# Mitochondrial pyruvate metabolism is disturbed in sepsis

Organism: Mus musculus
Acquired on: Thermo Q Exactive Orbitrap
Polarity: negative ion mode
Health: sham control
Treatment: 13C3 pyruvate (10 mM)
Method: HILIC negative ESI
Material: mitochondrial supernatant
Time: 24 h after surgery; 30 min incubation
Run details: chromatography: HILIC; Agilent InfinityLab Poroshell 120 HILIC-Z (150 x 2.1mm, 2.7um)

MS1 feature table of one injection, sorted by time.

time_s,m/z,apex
1617,265.180,1.6e6
1617,125.097,1.5e6
1617,293.186,1.4e6
1617,275.185,1.4e6
1617,158.127,1.3e6
1617,263.164,4.0e5
1617,117.925,3.7e5
1617,297.253,3.5e5
1617,345.238,3.4e5
1617,371.245,3.3e5
1617,385.232,3.1e5
1618,124.040,3.5e5
1619,391.258,3.0e5
1619,716.532,1.1e6
1619,666.469,6.0e5
1619,367.274,5.9e5
1619,274.201,3.1e5
1620,369.238,1.8e6
1620,650.475,1.1e6
1620,449.262,3.8e6
1620,128.108,2.0e6
1620,467.185,1.5e6
1620,677.485,1.3e6
1620,652.491,5.2e5
1620,531.266,4.1e5
1620,403.236,3.8e5
1620,201.025,3.3e5
1621,735.526,3.0e6
1621,310.220,8.3e5
1621,209.165,4.5e5
1621,397.233,3.7e5
1621,152.072,3.4e5
1621,636.459,3.3e5
1621,305.207,4.3e5
1621,401.337,3.9e5
1621,435.247,3.3e5
1622,757.508,9.0e5
1622,430.255,6.4e5
1622,699.534,3.3e5
1623,309.217,4.3e6
1623,368.257,1.4e6
1623,463.247,4.6e5
1623,648.459,4.3e5
1623,234.975,3.7e5
1623,769.396,3.3e5
1624,450.266,9.9e5
1624,594.412,3.9e5
1624,427.353,3.4e5
1624,278.175,3.6e6
1624,707.568,9.0e5
1624,415.316,6.4e5
1624,345.193,3.8e5
1625,395.290,2.8e6
1625,245.186,2.2e6
1625,375.277,1.6e6
1625,220.134,8.6e5
1625,717.515,4.2e5
1625,339.299,8.1e6
1625,377.274,5.5e5
1626,367.268,7.7e5
1626,279.178,6.2e5
1626,663.468,4.2e5
1627,295.201,3.4e6
1627,169.087,9.3e5
1627,285.217,7.1e5
1627,396.293,6.2e5
1627,376.280,3.9e5
1627,371.290,3.6e5
1627,469.364,3.1e5
1627,212.202,5.9e5
1627,280.178,5.5e5
1627,481.328,4.0e5
1628,252.196,1.5e6
1628,401.328,5.0e5
1628,400.288,4.6e5
1628,662.474,4.4e5
1628,840.573,3.2e5
1628,293.222,8.7e5
1628,169.123,7.9e5
1629,349.247,5.7e6
1629,480.344,1.5e6
1629,181.123,4.9e5
1629,395.326,4.2e5
1630,327.191,9.2e5
1630,296.204,6.0e5
1630,386.326,4.0e5
1630,417.274,3.6e5
1630,385.225,3.1e5
1631,356.233,3.0e5
1631,607.505,4.3e5
1631,341.170,3.4e5
1632,666.615,1.1e6
1632,382.222,5.1e5
1632,481.347,5.0e5
1632,296.222,3.9e5
1632,408.308,2.7e6
1632,237.136,2.7e6
1632,399.285,1.9e6
1632,414.369,1.3e6
1632,653.620,8.8e5
1632,315.227,7.5e5
1632,436.309,6.7e5
1632,366.299,6.6e5
1632,405.274,5.0e5
1632,258.170,4.0e5
1632,507.344,3.3e5
1632,429.296,3.2e5
1632,282.198,3.2e5
1633,334.237,5.1e6
1633,251.152,3.9e6
1633,422.293,8.7e5
1633,386.253,6.9e5
1634,227.212,9.3e5
1634,330.182,8.8e5
1634,238.140,3.9e5
1634,194.082,3.5e5
1635,355.230,3.2e6
1635,621.521,7.1e5
1635,326.294,6.6e5
1635,447.133,4.5e5
1635,283.201,4.3e5
1635,485.432,3.8e5
1635,326.313,3.7e5
1635,340.247,3.4e5
1635,566.454,3.3e5
1636,435.285,2.2e6
1636,394.181,4.5e5
1636,278.211,4.4e5
1636,290.175,4.4e5
1636,364.258,3.2e5
1636,329.243,3.1e6
1636,570.485,8.7e5
1636,168.103,8.2e5
1636,332.221,3.4e5
1636,86.061,3.2e5
1636,512.407,3.2e5
1637,323.185,4.5e5
1637,396.238,3.7e5
1637,300.236,3.6e5
1637,281.186,3.4e5
1637,227.128,3.2e5
1637,253.163,3.2e5
1637,219.050,3.7e5
1637,416.264,3.1e5
1638,312.178,3.7e6
1638,126.129,2.6e6
1638,525.391,9.1e5
1638,557.490,9.0e5
1638,316.211,8.8e5
1638,609.521,8.4e5
1638,436.289,5.3e5
1638,325.157,5.0e5
1638,597.521,3.7e5
1638,461.358,3.6e5
1638,270.134,3.5e5
1638,389.300,3.3e5
1639,326.163,6.2e5
1639,396.274,3.4e5
1639,346.200,3.1e5
1640,270.206,7.2e6
1640,252.160,1.8e6
1640,387.248,8.4e5
1640,234.149,7.8e5
1640,243.170,3.4e5
1640,337.284,1.7e6
1640,394.270,1.4e6
1640,117.925,3.3e5
1640,143.127,3.2e5
1640,540.438,3.1e5
1641,330.227,4.6e6
1641,299.232,2.0e6
1641,306.183,5.6e5
1641,267.207,4.2e5
1641,378.227,4.1e5
1641,186.150,3.5e5
1641,501.390,6.7e5
1641,340.178,4.8e5
1641,499.374,3.2e5
1642,224.201,7.4e5
1642,338.288,3.5e5
1643,513.391,1.4e6
1643,128.072,3.6e5
1643,248.165,4.7e5
1643,310.212,4.1e5
1643,370.241,3.9e5
1644,511.375,7.7e5
1644,313.201,5.5e5
1644,320.179,4.3e5
1644,225.168,4.1e5
1644,433.270,4.0e5
1644,494.396,3.6e5
1644,338.195,3.3e5
1644,373.261,4.2e5
1646,397.306,1.9e6
1646,251.176,1.0e6
1646,294.217,5.0e5
1646,134.025,3.7e5
1646,292.154,3.6e5
1646,420.293,3.3e5
1646,171.122,3.2e5
1646,329.206,1.3e6
1646,362.279,1.0e6
1646,509.359,7.2e5
1646,325.248,6.4e5
1646,417.274,3.9e5
1647,167.071,6.0e5
1647,271.190,3.5e5
1647,362.232,3.3e5
1647,102.932,3.0e5
1647,277.180,2.3e6
1647,419.290,1.0e6
1647,316.167,8.1e5
1647,237.116,7.9e5
1647,401.337,3.7e5
1647,444.307,3.3e5
1647,265.199,3.3e5
1648,194.155,6.1e5
1648,377.243,3.3e5
1648,267.179,3.2e5
1648,332.162,3.0e5
1648,361.247,4.3e5
1649,426.296,3.1e5
1650,394.331,3.2e5
1650,313.248,1.2e6
1650,410.253,6.2e5
1650,507.344,4.4e5
1650,389.256,3.9e5
1650,354.282,3.4e5
1650,495.307,3.2e5
1651,254.212,1.8e6
1651,331.237,5.9e5
1651,373.269,5.7e5
1651,86.061,3.2e5
1651,401.264,3.9e5
1651,437.265,3.6e5
1651,352.156,3.6e5
1652,283.190,5.1e5
1652,454.372,2.0e6
1652,206.155,5.6e5
1654,393.347,7.1e6
1654,193.123,2.2e6
1654,332.269,8.7e5
1654,287.221,7.2e5
1654,453.369,7.6e6
1654,250.144,4.1e6
1654,169.017,1.8e6
1654,429.324,7.9e5
1654,197.118,6.4e5
1654,297.189,5.8e5
1655,451.280,6.5e5
1655,455.312,4.4e5
1655,372.248,4.1e5
1655,265.180,3.8e5
1655,274.165,3.4e5
1655,102.056,3.0e5
1655,381.274,7.2e6
1655,345.229,2.7e6
1655,536.407,5.1e5
1655,362.243,4.5e5
1655,234.975,3.7e5
1655,335.232,3.6e5
1655,420.293,3.0e5
1656,309.253,5.3e6
1656,348.216,1.7e6
1656,226.108,3.5e5
1656,277.191,3.5e5
1656,405.274,3.2e5
1657,397.269,9.5e5
1657,321.253,7.6e5
1657,295.209,3.6e5
1657,213.168,3.5e5
1657,243.196,3.5e5
1657,421.306,3.2e5
1658,293.186,3.3e5
1658,200.092,3.3e5
1658,293.175,3.2e5
1659,294.206,1.9e6
1659,565.422,6.0e5
1659,332.185,3.6e5
1660,242.212,4.1e5
1660,284.213,6.8e5
1660,282.214,3.4e5
1661,394.258,2.1e6
1661,364.208,1.1e6
1661,344.261,4.8e5
1662,437.337,1.5e6
1662,316.248,1.4e6
1662,592.469,8.4e5
1662,352.266,4.6e5
1662,636.568,4.4e5
1662,462.151,3.0e5
1662,366.282,3.0e5
1662,408.308,1.1e6
1662,421.269,6.9e5
1662,422.293,4.8e5
1662,253.180,3.3e5
1663,312.180,4.5e5
1663,436.309,3.6e5
1663,357.310,6.4e5
1663,482.396,5.0e5
1663,307.201,4.3e5
1664,310.212,3.4e5
1664,579.511,3.2e5
1665,312.216,9.4e6
1665,172.134,1.6e6
1665,253.199,4.3e5
1665,359.261,3.2e5
1665,326.315,3.2e5
1666,272.222,1.4e6
1666,395.262,5.1e5
1667,345.237,4.4e5
1667,277.143,3.7e5
1667,252.196,3.0e6
1667,145.014,3.1e5
1667,481.347,3.1e5
1668,248.201,4.3e5
1668,408.238,4.3e5
1669,356.261,4.3e5
1670,337.248,1.8e6
1670,256.227,9.9e5
1670,532.375,5.5e5
1671,288.217,6.9e5
1671,208.097,6.0e5
1671,366.263,5.0e5
1671,332.221,3.1e5
1671,352.156,3.1e5
1671,409.342,7.4e6
1671,192.139,2.0e6
1672,98.061,3.5e5
1672,249.152,3.4e5
1673,295.238,8.7e5
1673,238.108,4.0e5
1673,255.171,3.2e5
1674,294.217,7.7e5
1674,455.384,4.7e5
1674,367.295,3.7e5
1674,274.144,4.4e5
1674,196.170,4.0e5
1674,104.043,3.0e5
1675,498.354,1.0e6
1675,336.216,7.4e5
1675,376.280,1.1e6
1675,445.199,4.8e5
1676,451.353,4.3e5
1677,294.242,1.3e6
1677,437.301,9.7e5
1677,125.097,9.6e5
1677,302.232,8.1e5
1677,427.353,4.9e5
1677,324.253,3.6e5
1677,356.278,3.1e5
1678,375.277,4.9e6
1678,171.139,4.3e6
1678,308.222,2.5e6
1678,377.274,1.6e6
1678,401.328,8.8e5
1678,395.363,6.1e5
1678,313.237,4.9e5
1678,401.279,4.6e5
1679,481.328,1.0e6
1679,369.310,4.4e5
1679,413.337,3.8e5
1679,283.238,2.4e6
1679,209.165,3.4e5
1680,379.258,6.9e5
1680,229.180,3.6e5
1680,336.193,3.3e5
1681,281.142,3.2e5
1681,323.232,2.9e6
1681,359.253,1.2e6
1681,428.312,6.9e5
1681,284.241,4.3e5
1681,483.307,4.2e5
1681,137.024,3.2e5
1682,396.274,1.7e6
1682,315.170,3.9e5
1682,319.214,3.4e5
1682,343.258,3.8e6
1682,384.257,3.9e5
1682,480.315,3.8e5
1682,469.364,3.7e5
1683,353.279,1.7e6
1683,357.237,3.3e6
1683,211.181,4.3e5
1683,244.191,3.7e5
1683,345.274,3.2e5
1684,339.300,3.5e6
1684,383.253,1.6e6
1684,360.237,1.3e6
1684,285.206,1.2e6
1684,479.312,1.1e6
1684,335.269,9.4e5
1684,213.197,8.8e5
1684,246.113,8.3e5
1684,383.326,7.4e5
1684,414.304,5.8e5
1684,309.225,5.3e5
1684,159.066,3.2e5
1685,338.232,4.5e6
1685,263.212,1.5e6
